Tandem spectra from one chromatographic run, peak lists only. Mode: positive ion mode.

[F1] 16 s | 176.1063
mass/charge: 159.0826 131.0228 130.1018 123.0182 119.0221 116.0732 114.0585 113.0751 98.0643 87.0461 86.0652 71.0742 70.0701
rel_int: 6 10 7 5 7 7 7 43 23 8 5 4 100

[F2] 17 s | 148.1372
mass/charge: 148.1369 146.0337 128.0232 123.0184 118.0362 110.0132 105.0074 100.1158 100.0288 96.9932 87.0476 86.9975 85.0894 84.0852 84.0489 82.0168 68.9872
rel_int: 69 14 23 21 10 4 59 6 14 8 7 48 10 100 41 5 13

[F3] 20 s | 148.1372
mass/charge: 148.1377 146.0335 128.0239 123.0182 118.0390 110.0131 105.0076 102.0964 100.1155 100.0288 96.9925 86.9970 85.0912 84.9644 84.0859 84.0490 82.0185 68.9868
rel_int: 65 25 46 50 10 13 87 5 8 26 16 78 12 7 100 66 15 26

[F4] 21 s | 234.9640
mass/charge: 234.9649 220.9855 219.9892 218.9863 216.9528 216.1246 200.9776 194.9551 192.9886 191.9912 190.9930 184.0186 182.9657 181.0064 177.0222 166.0047 164.9960 163.9961 162.9968 161.0340 158.9318 156.9699 155.0227 154.9720 153.0122 147.0162 144.9867 135.0016 131.0230 126.9759 119.0229 116.9897 110.9802 101.0112 98.9798 84.9641
rel_int: 13 21 9 63 9 11 14 8 16 13 46 23 11 11 9 13 33 14 100 11 11 10 11 11 12 13 21 14 10 14 13 27 9 12 35 36

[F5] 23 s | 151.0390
mass/charge: 146.0333 135.0349 130.0211 129.0236 128.0230 125.0138 124.0192 123.0178 118.0381 110.0394 110.0125 107.0044 106.0083 105.0071 100.0285 96.9926 88.9953 87.9984 86.9972 82.0179 68.9871 66.0233
rel_int: 22 8 4 5 41 5 8 48 15 6 14 11 8 100 21 16 6 10 90 14 27 4

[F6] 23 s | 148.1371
mass/charge: 148.1359 146.0326 131.0271 128.0231 123.0173 119.0273 118.0395 110.0135 105.0071 102.0579 101.1195 100.1156 100.0283 96.9915 87.0491 86.9974 85.0930 84.0853 84.0488 82.0177 68.9854
rel_int: 33 17 11 48 57 5 16 20 97 9 8 49 25 11 6 100 20 84 59 15 15

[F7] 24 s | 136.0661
mass/charge: 136.0656 121.0421 120.0430 119.0392 110.0392 109.0557 107.0530 94.0433 93.0498 92.0285 91.0595 82.0453
rel_int: 38 12 6 100 30 6 7 15 25 16 13 5

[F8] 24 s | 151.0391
mass/charge: 146.0332 135.0340 129.0237 128.0229 124.0193 123.0179 118.0390 110.0384 110.0131 107.0051 106.0083 105.0069 100.0280 96.9927 88.9944 87.9970 86.9970 82.0178 68.9871
rel_int: 20 6 4 40 4 47 16 7 16 6 9 100 21 15 5 5 67 15 22

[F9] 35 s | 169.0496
mass/charge: 164.9942 163.9956 154.9893 150.0547 134.0623 128.0257 123.0162 120.9838 102.9746 86.9980 84.9638
rel_int: 4 22 15 5 7 7 4 5 18 4 100

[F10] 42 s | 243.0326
mass/charge: 238.0062 236.0254 226.0421 225.0328 219.9961 218.0158 208.0326 207.0240 200.0059 199.0435 190.0212 188.0378 185.0455 172.0102 163.0622 162.0589 144.0490 134.0640 116.0537
rel_int: 10 12 21 4 4 7 31 5 5 4 20 5 6 8 11 100 10 26 11

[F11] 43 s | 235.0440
mass/charge: 220.0487 211.0651 210.0638 204.9489 204.0425 202.0383 201.9260 194.0519 193.0569 192.0535 191.0490 190.0449 189.0421 188.0377 184.0387 178.0547 177.0560 176.0476 174.0450 169.9354 169.0410 168.0499 167.0426 163.0608 162.0595 161.0464 160.0434 154.0539 146.0634 135.0648 134.0641 133.0542 132.0482 116.0543 106.0677 104.0528
rel_int: 28 10 31 5 19 13 7 11 20 92 20 11 8 100 7 8 35 14 16 6 5 8 8 13 64 7 42 8 5 9 93 22 20 17 8 21

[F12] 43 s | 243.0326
mass/charge: 238.0048 236.0256 226.0415 219.9956 218.0164 208.0323 200.0061 199.0412 190.0218 188.0371 185.0464 172.0121 163.0618 162.0587 150.0589 144.0494 134.0638 116.0532
rel_int: 9 11 21 4 5 30 4 5 15 6 6 8 7 100 6 9 28 10

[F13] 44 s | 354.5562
mass/charge: 280.0139 264.0383 256.0165 254.0370 243.0326 238.0056 236.0264 230.0452 226.0388 219.9932 208.0478 199.0435 194.0496 190.0224 185.0463 163.0620 162.0586 150.0589 134.0636 86.1014
rel_int: 6 5 13 23 5 28 6 5 6 14 65 29 5 7 7 10 100 5 8 5

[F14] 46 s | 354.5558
mass/charge: 280.0143 256.0161 254.0385 239.0102 238.0058 236.0255 230.0425 226.0418 219.9949 208.0477 199.0434 185.0452 163.0608 162.0587 134.0634 132.1049 86.1012
rel_int: 5 11 16 4 30 9 5 4 12 64 27 8 8 100 7 8 5

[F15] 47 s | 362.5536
mass/charge: 320.0031 301.9931 297.9984 282.0326 280.0179 277.9767 270.0288 267.9911 256.0149 254.0371 253.9795 249.9866 238.0055 236.0254 235.9691 226.0421 224.0022 219.9970 218.0124 209.0381 208.0494 204.0319 200.0308 200.0079 199.0457 178.0557 176.0334 174.9887 163.0611 162.0588 162.0230 152.0763 151.0633 150.0578 134.0639 120.0856
rel_int: 19 27 16 9 27 11 11 18 24 69 10 16 51 20 15 20 11 23 19 15 44 9 13 20 16 42 8 10 26 100 10 9 10 52 12 8

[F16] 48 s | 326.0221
mass/charge: 298.0271 280.0155 270.0319 267.9963 263.9099 262.0015 256.0161 255.0396 254.9827 254.0371 253.9804 252.0231 251.9972 238.0060 237.0235 236.0265 235.9689 233.9873 226.0427 225.9811 219.9950 218.0166 208.0461 207.9727 201.9880 201.0112 200.0050 178.0559 162.0588 150.0595 134.0645 120.0827 110.0750
rel_int: 4 21 4 5 15 6 12 10 5 100 14 8 6 29 7 28 20 8 9 8 13 17 4 20 5 4 20 8 13 5 4 6 7

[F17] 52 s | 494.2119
mass/charge: 494.2119 491.2461 476.1965 466.2129 449.2006 423.1937 422.1906 405.1716 404.1957 377.1672 353.1675 336.1373 296.1105 294.0754 270.1810 232.0847 231.0820 219.1269 200.1142 199.1127 162.0563 159.0624 155.0823 138.0591 127.0907 120.0836
rel_int: 100 4 6 5 4 6 11 4 5 4 6 4 5 5 8 4 21 4 6 21 5 4 5 5 8 5

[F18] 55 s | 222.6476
mass/charge: 188.9761 184.9754 178.0755 176.9840 174.9904 164.0384 163.0624 162.0579 152.9557 148.0426 147.1170 144.0497 134.9436 134.0649 132.0836 130.0715 129.1067 120.0857 117.0635 116.0526 107.0551 106.0697 105.0731 97.9731 86.0998 84.9650 84.0844 70.0710
rel_int: 4 6 11 8 8 8 9 100 6 5 4 16 5 30 20 5 4 5 7 14 5 5 4 4 6 7 6 7

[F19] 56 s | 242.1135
mass/charge: 240.1038 226.0428 181.0893 170.9981 164.0846 163.0586 162.0569 161.0149 152.0728 151.0627 150.0579 148.0797 143.0059 134.0650 132.0480 127.0544 120.0843 110.0641 109.0322 96.0485 84.0843
rel_int: 6 5 5 4 10 5 21 7 5 7 100 5 7 9 7 21 5 7 8 5 9

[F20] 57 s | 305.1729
mass/charge: 281.9204 265.9021 264.9043 263.9077 263.8723 261.9139 260.9215 256.0144 245.8988 241.0443 238.0027 227.8893 219.9950 213.0522 178.0503 176.1129 151.0770 147.1160 130.0906 129.1064 111.0259 110.0750 84.0852
rel_int: 11 6 9 100 6 10 5 19 13 6 16 7 5 5 7 5 6 7 22 9 5 13 29

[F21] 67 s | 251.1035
mass/charge: 238.0406 236.9571 235.9513 234.9550 216.9414 203.9393 198.9305 184.0115 176.0707 146.0661 137.0506 136.0645 130.0686
rel_int: 5 5 5 100 16 7 8 4 5 5 17 17 6

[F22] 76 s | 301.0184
mass/charge: 276.0809 266.9518 263.9080 248.9434 238.0079 230.9335 223.0575 222.0656 221.0616 219.0479 206.0327 205.0383 204.0361 187.0953 186.0928 185.0854 169.0676 164.0280 159.0819 146.0176 128.0079 108.0723 107.0638
rel_int: 7 5 9 9 5 4 12 4 54 15 6 4 20 10 100 44 5 7 5 9 5 33 12

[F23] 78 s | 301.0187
mass/charge: 276.0804 266.9548 263.9068 248.9449 230.9335 223.0598 221.0616 219.0452 206.0363 204.0357 187.0935 186.0936 185.0853 169.0691 146.0149 108.0724 107.0654
rel_int: 8 5 5 6 6 17 53 12 5 6 7 100 45 6 4 28 10

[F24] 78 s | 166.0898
mass/charge: 145.0541 144.0451 143.9860 142.9887 133.9843 128.0529 120.0846 117.0608 104.0526 103.0583 102.9738 95.0547 93.0734 91.0583 89.0431 84.9636 79.0600
rel_int: 9 5 7 17 11 11 78 17 6 55 18 5 7 9 5 100 5

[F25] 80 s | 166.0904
mass/charge: 148.0411 145.0547 144.0493 142.9891 133.9853 128.0544 124.9767 120.9863 120.0857 117.0609 105.0478 104.0593 103.0584 102.9743 102.0528 95.0540 84.9636
rel_int: 6 7 5 18 13 9 5 5 100 9 6 5 69 33 8 6 72

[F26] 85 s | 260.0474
mass/charge: 260.0500 254.9588 252.9609 249.9415 248.9436 244.9415 236.9516 235.9533 234.9542 230.9347 216.9426 212.9220 198.9306 159.0957 149.0146 144.0850 133.9820 130.0685 106.0655 84.9639
rel_int: 6 16 35 10 26 12 18 8 100 22 23 9 5 18 9 6 6 8 7 8

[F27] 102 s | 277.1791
mass/charge: 253.9692 252.9650 248.9466 236.9517 235.9549 234.9552 216.9432 198.9339 136.0804 118.0906 100.0791
rel_int: 4 23 4 7 10 100 13 9 7 19 25

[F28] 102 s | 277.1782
mass/charge: 253.9643 252.9645 236.9525 235.9551 234.9541 216.9441 198.9325 169.9371 136.0786 118.0903 100.0799
rel_int: 4 34 7 13 100 14 8 5 7 29 34

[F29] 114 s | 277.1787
mass/charge: 266.9555 254.9633 252.9662 248.9412 236.9523 235.9536 234.9549 230.9336 216.9439 198.9354 136.0799 119.0530 118.0886 116.0745 100.0803 91.0596
rel_int: 6 6 41 5 8 15 100 4 24 10 28 11 10 9 17 6

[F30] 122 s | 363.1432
mass/charge: 338.9158 337.2102 320.9007 310.9176 305.0980 304.0952 279.1234 278.1154 260.1063 231.0854 219.0771 144.0856 122.0745 86.0388
rel_int: 14 9 5 6 19 100 5 45 33 7 7 6 6 14

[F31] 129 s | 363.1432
mass/charge: 305.0976 304.0952 279.1206 278.1157 260.1049 176.0733 150.0590 113.0745 86.0385
rel_int: 17 100 6 52 28 5 6 6 14

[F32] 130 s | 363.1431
mass/charge: 305.0979 304.0957 279.1187 278.1169 276.1024 260.1055 232.1131 176.0771 150.0602 86.0391
rel_int: 15 100 7 44 4 29 4 5 6 15

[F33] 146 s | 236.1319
mass/charge: 236.1337 219.9353 218.9438 217.9427 217.1010 216.9462 203.9418 201.9273 198.9330 186.9368 175.1276 175.0863 169.9355 168.9803 168.9287 164.0750 138.0697 137.0635 130.0900 107.0530 86.1033 84.0831
rel_int: 29 11 12 14 13 58 19 11 46 13 13 12 16 11 15 12 11 100 11 14 13 11

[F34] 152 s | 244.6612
mass/charge: 230.1074 218.1067 217.0984 216.0901 215.1443 215.0838 214.0751 203.0844 202.1097 202.0749 197.1337 189.1053 182.0664 156.0845 151.0495 147.1186 132.0818 130.0931 130.0692 129.1083 129.0742 86.1008 84.0856 84.0479 72.0862
rel_int: 100 18 62 17 5 80 16 11 4 62 5 12 10 14 9 7 4 5 7 8 9 11 22 9 8

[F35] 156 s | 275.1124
mass/charge: 275.1119 256.1943 252.9655 248.0688 238.1852 235.9526 234.9542 230.0615 216.9457 206.1199 198.9326 186.0699 184.0790 168.0868 158.0746 156.0838 149.0677 107.0540 84.0842
rel_int: 8 9 27 4 9 12 100 10 12 11 9 7 8 6 6 7 4 6 6

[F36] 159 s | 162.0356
mass/charge: 145.0533 144.0488 143.0405 134.0635 133.0556 117.0582 116.0533 107.0535 106.0693 105.0486 91.0581 89.0426
rel_int: 6 66 5 37 8 8 100 14 5 5 5 38

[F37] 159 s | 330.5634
mass/charge: 300.0419 283.0347 282.0317 264.0209 256.0523 254.0368 246.0107 238.0418 228.0575 220.0315 210.0473 208.0640 202.0216 163.0617 162.0588 144.0483
rel_int: 7 4 40 15 15 8 5 14 6 8 7 12 5 9 100 4

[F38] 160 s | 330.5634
mass/charge: 300.0418 282.0312 264.0209 256.0519 254.0362 246.0105 238.0416 228.0571 220.0316 210.0469 208.0636 202.0206 163.0618 162.0585 144.0481
rel_int: 7 41 16 15 7 6 14 6 8 8 9 6 10 100 4

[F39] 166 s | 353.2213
mass/charge: 353.2216 337.2022 336.1957 308.2012 307.2124 300.0447 294.1849 291.1411 290.1886 282.0312 281.0465 264.0230 256.0503 254.0381 249.1661 248.1796 238.0461 236.0247 231.1535 220.0318 208.0687 206.1227 166.1118 166.0898 165.1057 164.0987 162.0588 153.1073 151.0438 136.0658 130.0909 126.0947 122.0750 120.0868 110.0749 84.0853
rel_int: 28 16 100 8 7 8 25 7 9 36 7 14 10 8 16 44 9 8 8 8 12 7 10 8 69 8 53 10 7 9 13 7 29 7 14 24

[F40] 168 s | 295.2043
mass/charge: 293.1871 279.1820 278.1777 268.0439 256.0540 253.0480 252.0475 250.0324 237.1256 234.0359 226.0490 224.0528 208.0583 207.1232 206.1215 206.0404 203.1218 192.0360 191.0367 177.0575 173.0278 162.1134 162.0590 161.1101 150.0956 149.0643 147.0478 130.0905 123.0607 120.0835 110.0745 107.0532 102.0958 100.0797 86.1002 84.0851
rel_int: 5 7 53 5 5 6 21 8 11 10 7 12 13 10 100 6 6 5 11 5 8 5 14 27 5 13 5 5 5 6 5 86 11 5 6 11

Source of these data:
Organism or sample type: Mus musculus
Acquired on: impact
Study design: Fecal metabolomics of mice infected with Trypanosoma cruzi (Chagas disease model) compared with uninfected mice. Feces were collected repeatedly from before infection up to 90 days post-infection.
Extract: 50% methanol
Infection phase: post
Health: Chagas disease (infected)
Material: feces
Treatment: Trypanosoma cruzi infection (CL+Luc)
Method: LC-MS C18 positive ESI, maXis Impact
Time: day 35 post-infection
Latitude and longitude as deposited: 32.84 N, 117.26 W
Keywords: Chagas, fecal, Trypanosoma cruzi
